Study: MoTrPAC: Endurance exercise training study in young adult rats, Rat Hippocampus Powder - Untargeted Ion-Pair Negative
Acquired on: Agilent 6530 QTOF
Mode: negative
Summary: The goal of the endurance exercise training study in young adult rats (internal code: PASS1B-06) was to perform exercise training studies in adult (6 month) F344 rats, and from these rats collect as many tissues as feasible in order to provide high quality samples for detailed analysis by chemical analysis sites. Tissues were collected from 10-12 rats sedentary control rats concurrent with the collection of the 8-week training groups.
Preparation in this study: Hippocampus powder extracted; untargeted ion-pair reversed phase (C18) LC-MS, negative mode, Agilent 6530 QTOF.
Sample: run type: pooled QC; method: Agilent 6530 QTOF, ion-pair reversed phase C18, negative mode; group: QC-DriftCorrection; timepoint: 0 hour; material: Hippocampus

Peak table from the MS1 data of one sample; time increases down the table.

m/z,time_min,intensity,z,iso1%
815.264,2.41,1.3e3,-,-
980.296,2.41,1.2e3,-,-
625.202,2.43,4.7e3,-,-
430.077,2.43,3.6e3,1,33
572.100,2.43,2.7e3,-,-
647.185,2.43,2.6e3,1,36
111.021,2.43,2.4e3,-,-
662.189,2.43,2.2e3,-,-
490.098,2.43,2.1e3,-,-
99.926,2.43,2.0e3,-,-
681.139,2.43,1.6e3,-,-
388.053,2.43,1.6e3,-,-
591.115,2.43,1.5e3,-,-
612.048,2.43,1.4e3,-,-
707.202,2.43,1.3e3,-,-
423.082,2.43,1.2e3,-,-
576.110,2.45,2.6e3,-,-
536.057,2.45,1.9e3,-,-
588.069,2.45,1.7e3,-,-
738.175,2.45,1.7e3,-,-
514.077,2.45,1.5e3,-,-
418.126,2.45,1.3e3,-,-
509.114,2.46,4.4e3,1,26
554.129,2.46,3.7e3,-,-
370.080,2.46,2.9e3,-,-
534.076,2.46,2.6e3,-,-
560.146,2.46,2.4e3,-,-
470.056,2.46,2.1e3,-,-
347.047,2.46,2.0e3,-,-
616.079,2.46,1.5e3,-,-
574.096,2.46,1.3e3,-,-
342.988,2.46,1.2e3,-,-
325.066,2.48,3.5e3,-,-
441.007,2.48,3.4e3,-,-
543.051,2.48,2.4e3,-,-
134.048,2.48,2.1e3,-,-
416.016,2.48,1.7e3,-,-
516.994,2.48,1.6e3,-,-
710.040,2.48,1.6e3,-,-
692.066,2.48,1.5e3,-,-
565.035,2.48,1.4e3,-,-
458.102,2.48,1.3e3,-,-
429.049,2.48,1.3e3,-,-
401.052,2.50,3.7e3,-,-
423.034,2.50,3.6e3,-,-
505.035,2.50,2.9e3,-,-
483.055,2.50,2.1e3,-,-
523.009,2.50,1.9e3,-,-
407.068,2.50,1.8e3,-,-
658.112,2.50,1.7e3,-,-
587.038,2.50,1.4e3,-,-
540.969,2.50,1.4e3,-,-
443.003,2.50,1.2e3,-,-
451.981,2.50,1.2e3,-,-
594.075,2.50,1.1e3,-,-
720.980,2.53,1.5e3,-,-
494.070,2.53,1.1e3,-,-
703.002,2.55,1.5e3,-,-
456.995,2.56,2.1e3,-,-
640.967,2.56,1.4e3,-,-
714.952,2.56,1.4e3,-,-
392.965,2.56,1.2e3,-,-
480.985,2.58,2.8e3,-,-
381.010,2.58,2.5e3,-,-
620.994,2.58,2.2e3,-,-
574.947,2.58,1.6e3,-,-
562.984,2.58,1.5e3,-,-
622.970,2.58,1.1e3,-,-
374.992,2.60,1.9e3,-,-
141.017,2.60,1.9e3,-,-
532.923,2.60,1.4e3,-,-
734.928,2.60,1.3e3,1,56
482.982,2.60,1.2e3,-,-
662.983,2.60,1.2e3,-,-
616.935,2.60,1.1e3,-,-
558.965,2.61,2.0e3,1,41
1079.942,2.61,1.3e3,-,-
554.877,2.61,1.1e3,-,-
538.995,2.63,2.8e3,-,-
580.984,2.63,2.0e3,-,-
592.938,2.63,1.6e3,-,-
422.998,2.63,1.6e3,-,-
656.948,2.63,1.5e3,-,-
674.939,2.63,1.3e3,-,-
587.004,2.63,1.3e3,-,-
632.892,2.63,1.2e3,-,-
696.926,2.63,1.2e3,-,-
614.987,2.63,1.1e3,-,-
59.014,2.63,1.1e3,-,-
982.987,2.65,1.1e3,-,-
556.970,2.66,3.5e3,1,29
638.971,2.66,3.3e3,-,-
463.011,2.66,2.6e3,-,-
616.927,2.66,1.6e3,-,-
504.999,2.66,1.6e3,-,-
708.881,2.66,1.2e3,1,46
476.965,2.66,1.1e3,-,-
632.955,2.66,1.1e3,-,-
217.854,2.66,1.1e3,-,-
234.976,2.68,1.6e3,-,-
398.982,2.68,1.5e3,-,-
510.934,2.68,1.3e3,-,-
492.947,2.68,1.3e3,-,-
738.941,2.68,1.2e3,-,-
217.003,2.70,3.1e3,-,-
598.956,2.70,2.0e3,1,42
299.006,2.70,1.7e3,-,-
474.968,2.71,2.4e3,1,32
614.978,2.71,1.1e3,-,-
498.982,2.73,1.9e3,-,-
574.945,2.75,1.9e3,-,-
610.908,2.75,1.4e3,-,-
732.930,2.75,1.4e3,-,-
516.955,2.78,1.7e3,-,-
216.854,2.80,3.1e3,-,-
576.941,2.80,1.2e3,-,-
482.981,2.83,1.3e3,-,-
129.061,2.96,1.8e3,-,-
534.921,3.15,1.2e3,-,-
381.009,3.16,1.8e3,-,-
511.951,3.18,1.3e3,-,-
638.973,3.18,1.1e3,-,-
592.938,3.19,1.5e3,-,-
158.939,3.23,5.7e3,-,-
574.949,3.23,1.2e3,-,-
674.945,3.23,1.1e3,-,-
518.954,3.24,1.1e3,-,-
598.957,3.26,1.2e3,-,-
614.914,3.38,1.1e3,-,-
159.940,3.44,1.1e3,-,-
511.954,3.46,1.1e3,-,-
416.980,3.49,1.1e3,-,-
529.924,3.51,1.3e3,-,-
443.035,3.54,1.7e3,-,-
425.063,3.54,1.3e3,-,-
267.073,3.56,2.7e3,-,-
535.153,3.56,2.7e3,-,-
1079.941,3.56,1.5e3,-,-
436.109,3.58,2.5e3,1,24
522.061,3.59,1.8e3,-,-
700.045,3.59,1.5e3,-,-
371.001,3.59,1.5e3,-,-
537.028,3.59,1.4e3,-,-
639.082,3.59,1.2e3,-,-
500.082,3.59,1.2e3,-,-
540.036,3.59,1.2e3,-,-
678.065,3.63,1.6e3,1,53
617.099,3.64,1.3e3,-,-
415.130,3.66,1.6e3,-,-
202.982,3.69,1.9e3,-,-
98.025,3.69,1.5e3,-,-
185.972,3.69,1.4e3,-,-
148.051,3.69,1.3e3,-,-
516.047,3.71,1.3e3,-,-
346.011,3.73,2.4e3,-,-
216.962,3.73,1.9e3,-,-
181.976,3.73,1.8e3,-,-
133.924,3.73,1.3e3,-,-
1067.049,3.76,1.4e3,1,40
100.934,3.78,4.4e3,-,-
246.972,3.78,4.3e3,-,-
293.099,3.78,1.7e3,-,-
247.974,3.78,1.4e3,-,-
227.961,3.79,4.2e3,-,-
165.960,3.79,1.2e3,-,-
349.019,3.81,2.4e3,-,-
478.100,3.81,1.6e3,1,35
315.081,3.83,4.9e3,1,19
184.972,3.83,4.2e3,-,-
243.977,3.83,1.4e3,-,-
368.001,3.84,2.2e3,-,-
515.046,3.88,1.8e3,-,-
353.029,3.88,1.8e3,-,-
467.036,3.89,1.2e3,-,-
700.048,3.89,1.2e3,-,-
1079.942,3.93,1.7e3,1,52
1038.933,3.94,1.4e3,-,-
194.906,3.96,1.5e3,-,-
199.852,3.99,1.3e3,-,-
1037.931,4.03,3.5e3,-,-
102.976,4.04,1.7e3,-,-
217.003,4.06,2.1e3,-,-
216.854,4.06,1.9e3,-,-
130.944,4.06,1.7e3,-,-
529.925,4.06,1.3e3,-,-
474.967,4.06,1.2e3,-,-
480.984,4.06,1.1e3,-,-
507.994,4.06,1.1e3,-,-
141.018,4.08,1.3e3,-,-
449.154,4.09,1.6e3,-,-
282.084,4.09,1.2e3,-,-
598.957,4.09,1.1e3,-,-
451.120,4.09,1.1e3,-,-
392.965,4.09,1.1e3,-,-
117.929,4.11,1.3e3,-,-
236.972,4.11,1.1e3,-,-
365.920,4.13,1.3e3,-,-
118.925,4.14,1.4e3,-,-
698.214,4.26,2.1e3,-,-
415.122,4.28,2.4e3,-,-
586.106,4.28,1.1e3,-,-
601.072,4.29,1.3e3,1,42
125.966,4.31,3.8e3,-,-
320.988,4.31,2.4e3,1,20
622.002,4.31,1.8e3,-,-
639.974,4.31,1.3e3,1,33
458.035,4.31,1.1e3,-,-
287.050,4.31,1.1e3,-,-
100.934,4.33,3.8e3,-,-
317.981,4.33,2.2e3,-,-
318.986,4.33,2.0e3,-,-
169.955,4.33,1.5e3,-,-
88.041,4.33,1.3e3,-,-
636.967,4.34,1.1e3,-,-
472.999,4.36,2.3e3,-,-
165.006,4.36,1.3e3,-,-
303.015,4.38,1.6e3,-,-
442.069,4.39,1.7e3,-,-
498.173,4.44,1.7e3,-,-
183.015,4.46,1.2e3,-,-
365.136,4.48,2.8e3,1,26
117.929,4.49,1.1e3,-,-
465.061,4.49,1.1e3,-,-
429.950,4.54,1.1e3,-,-
480.983,4.56,1.4e3,-,-
216.854,4.58,1.7e3,-,-
159.941,4.59,1.4e3,-,-
1040.039,4.61,3.3e3,-,-
1033.987,4.61,1.8e3,-,-
141.017,4.64,1.9e3,-,-
470.978,4.66,1.2e3,-,-
1041.041,4.66,1.1e3,-,-
509.121,4.68,1.9e3,-,-
340.034,4.68,1.6e3,-,-
580.027,4.68,1.5e3,-,-
524.087,4.68,1.3e3,-,-
445.091,4.68,1.2e3,-,-
351.133,4.69,2.0e3,-,-
164.073,4.69,2.0e3,-,-
427.119,4.69,1.7e3,-,-
532.177,4.69,1.4e3,-,-
451.113,4.69,1.2e3,-,-
552.984,4.69,1.1e3,-,-
442.084,4.71,2.5e3,1,43
500.007,4.71,1.7e3,-,-
246.075,4.71,1.5e3,-,-
504.038,4.71,1.3e3,-,-
322.060,4.71,1.2e3,-,-
130.945,4.73,2.7e3,-,-
404.064,4.73,1.5e3,-,-
337.027,4.73,1.5e3,-,-
132.924,4.73,1.2e3,-,-
199.851,4.74,2.1e3,-,-
940.000,4.74,1.6e3,-,-
422.036,4.74,1.3e3,-,-
652.179,4.74,1.2e3,-,-
554.969,4.74,1.1e3,-,-
102.976,4.79,3.1e3,-,-
118.925,4.81,2.0e3,-,-
134.895,4.81,1.2e3,-,-
201.958,4.82,1.4e3,-,-
606.038,4.89,2.5e3,-,-
982.993,4.89,1.3e3,-,-
627.018,4.91,1.8e3,-,-
556.972,4.91,1.2e3,-,-
997.190,4.92,2.2e3,1,36
601.040,4.92,1.4e3,-,-
623.885,4.92,1.1e3,-,-
685.038,4.92,1.1e3,-,-
645.089,4.94,2.5e3,-,-
603.040,4.94,2.1e3,1,30
657.950,4.94,1.3e3,-,-
975.207,4.96,5.3e3,1,30
607.040,4.96,1.3e3,-,-
585.073,4.96,1.2e3,-,-
569.103,4.97,5.0e3,1,36
660.053,4.97,2.0e3,-,-
634.154,4.97,1.3e3,-,-
619.050,4.97,1.2e3,-,-
620.137,4.97,1.2e3,-,-
531.919,5.02,1.3e3,-,-
234.976,5.16,1.6e3,-,-
511.952,5.16,1.5e3,-,-
216.854,5.19,1.4e3,-,-
447.921,5.19,1.2e3,-,-
425.081,5.19,1.2e3,-,-
742.145,5.21,1.4e3,-,-
720.163,5.22,1.1e3,-,-
467.035,5.26,2.5e3,-,-
557.987,5.26,2.3e3,-,-
944.023,5.26,1.4e3,1,56
365.919,5.26,1.4e3,-,-
929.060,5.26,1.3e3,-,-
474.965,5.26,1.1e3,-,-
891.114,5.27,5.7e3,1,27
558.991,5.27,1.6e3,-,-
549.036,5.27,1.3e3,-,-
991.035,5.27,1.2e3,-,-
625.022,5.27,1.1e3,-,-
544.979,5.29,3.8e3,-,-
543.022,5.29,2.9e3,-,-
913.094,5.29,2.4e3,1,36
99.926,5.29,2.2e3,-,-
529.925,5.29,1.6e3,-,-
429.949,5.29,1.4e3,-,-
560.994,5.29,1.4e3,-,-
580.980,5.29,1.1e3,-,-
159.940,5.32,1.1e3,-,-
586.936,5.32,1.1e3,-,-
217.003,5.34,2.2e3,-,-
415.064,5.39,1.2e3,-,-
333.060,5.41,4.5e3,-,-
210.044,5.41,1.5e3,-,-
135.030,5.42,4.2e3,-,-
241.012,5.47,2.7e3,-,-
483.031,5.47,1.1e3,-,-
481.943,5.52,1.4e3,-,-
595.936,5.54,2.9e3,-,-
521.956,5.54,1.2e3,-,-
674.887,5.54,1.2e3,-,-
449.974,5.56,2.8e3,-,-
469.037,5.56,2.3e3,-,-
695.964,5.56,2.1e3,-,-
465.065,5.57,4.9e3,-,-
417.948,5.57,3.5e3,1,29
569.066,5.57,2.5e3,-,-
601.000,5.57,1.5e3,-,-
875.046,5.57,1.5e3,-,-
795.995,5.57,1.2e3,-,-
728.911,5.57,1.1e3,-,-
696.971,5.59,2.0e3,1,45
483.075,5.59,1.6e3,-,-
449.070,5.61,4.8e3,1,21
189.004,5.61,4.3e3,-,-
347.026,5.61,3.5e3,-,-
59.015,5.61,2.5e3,-,-
447.017,5.61,2.2e3,-,-
365.037,5.61,2.2e3,-,-
596.943,5.62,4.4e3,1,40
630.898,5.62,2.8e3,-,-
628.886,5.62,2.6e3,-,-
471.049,5.62,2.3e3,-,-
117.019,5.62,1.8e3,-,-
444.091,5.62,1.7e3,-,-
89.025,5.62,1.5e3,-,-
254.990,5.62,1.2e3,-,-
826.904,5.64,1.4e3,-,-
575.969,5.64,1.3e3,-,-
808.945,5.66,2.4e3,-,-
373.039,5.66,2.1e3,-,-
399.939,5.66,2.1e3,-,-
419.964,5.66,1.5e3,-,-
238.995,5.66,1.4e3,-,-
1038.900,5.66,1.4e3,-,-
632.912,5.67,3.5e3,1,28
830.924,5.67,3.0e3,1,40
115.004,5.67,3.0e3,-,-
565.035,5.67,2.2e3,-,-
403.970,5.67,2.0e3,-,-
401.953,5.67,1.8e3,-,-
895.987,5.67,1.5e3,-,-
87.010,5.69,4.4e3,-,-
129.019,5.69,3.7e3,-,-
351.057,5.69,3.4e3,-,-
648.200,5.69,2.8e3,-,-
647.137,5.69,2.6e3,1,28
723.977,5.69,2.5e3,1,31
422.927,5.69,2.3e3,1,41
1028.936,5.69,1.6e3,-,-
57.035,5.69,1.3e3,-,-
897.996,5.69,1.2e3,-,-
112.989,5.71,2.8e3,-,-
99.009,5.71,2.7e3,-,-
815.039,5.72,1.8e3,-,-
584.102,5.72,1.5e3,-,-
738.202,5.74,3.6e3,1,37
699.040,5.74,1.1e3,1,41
1109.307,5.76,2.0e3,1,53
495.030,5.76,1.9e3,-,-
471.104,5.76,1.9e3,-,-
645.122,5.76,1.9e3,1,51
491.023,5.76,1.4e3,-,-
525.044,5.76,1.4e3,-,-
141.017,5.76,1.3e3,-,-
516.007,5.77,3.0e3,1,23
462.033,5.77,2.4e3,-,-
174.016,5.77,2.0e3,-,-
690.025,5.77,1.6e3,1,58
145.014,5.77,1.6e3,-,-
623.960,5.77,1.4e3,-,-
538.018,5.77,1.1e3,-,-
652.875,5.77,1.1e3,-,-
525.960,5.79,1.1e3,-,-
196.028,5.84,2.6e3,-,-
209.030,5.87,4.8e3,-,-
1023.978,5.87,3.5e3,1,20
401.058,5.87,1.3e3,-,-
102.976,5.89,5.5e3,-,-
522.108,5.89,2.9e3,-,-
310.202,5.89,2.5e3,-,-
